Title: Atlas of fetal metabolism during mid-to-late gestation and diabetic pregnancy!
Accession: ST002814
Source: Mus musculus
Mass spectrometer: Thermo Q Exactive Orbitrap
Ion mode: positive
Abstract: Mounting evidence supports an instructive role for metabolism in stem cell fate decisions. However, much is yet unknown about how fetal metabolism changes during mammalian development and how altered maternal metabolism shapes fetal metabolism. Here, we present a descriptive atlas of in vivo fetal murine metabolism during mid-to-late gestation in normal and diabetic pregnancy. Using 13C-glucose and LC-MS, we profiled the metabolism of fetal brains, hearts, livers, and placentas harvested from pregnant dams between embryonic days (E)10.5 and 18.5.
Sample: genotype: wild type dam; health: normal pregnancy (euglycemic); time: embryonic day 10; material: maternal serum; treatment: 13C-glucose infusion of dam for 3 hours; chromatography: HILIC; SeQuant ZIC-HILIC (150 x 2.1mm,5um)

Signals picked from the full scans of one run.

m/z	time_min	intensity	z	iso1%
212.1771	8.83	1.0e5	-	-
629.1249	8.83	7.8e4	-	-
456.0848	8.83	5.8e4	-	-
122.0269	8.83	5.6e4	-	-
164.0079	8.83	5.4e4	-	-
472.0623	8.83	4.6e4	-	-
262.1024	8.83	4.2e4	-	-
744.5821	8.83	3.0e4	-	-
276.1548	8.89	1.1e5	-	-
172.1327	8.89	7.1e4	-	-
194.1171	8.89	6.6e4	-	-
433.1550	8.89	5.0e4	-	-
451.0013	8.89	4.8e4	-	-
205.0855	8.89	2.7e4	-	-
350.1545	8.94	3.6e5	-	-
223.0740	8.94	9.3e4	-	-
527.9548	8.94	3.8e4	-	-
256.9272	9.00	7.2e4	-	-
294.1153	9.00	4.9e4	-	-
90.0917	9.00	4.5e4	-	-
358.8751	9.00	4.3e4	-	-
744.7259	9.00	3.8e4	-	-
240.9245	9.00	3.0e4	-	-
154.0439	9.00	2.9e4	-	-
526.9969	9.05	2.0e5	1	19
416.8592	9.05	1.5e5	-	-
433.8856	9.05	1.2e5	-	-
608.9960	9.05	8.8e4	-	-
336.8923	9.05	8.7e4	-	-
438.8407	9.05	7.4e4	-	-
176.9610	9.05	7.4e4	-	-
353.9192	9.05	7.0e4	-	-
681.9024	9.05	4.3e4	-	-
193.9876	9.05	3.2e4	-	-
304.2470	9.05	2.7e4	-	-
132.0605	9.05	2.5e4	-	-
429.0201	9.10	3.0e5	-	-
414.8828	9.10	1.9e5	-	-
360.1276	9.10	6.5e4	-	-
624.9735	9.10	5.5e4	-	-
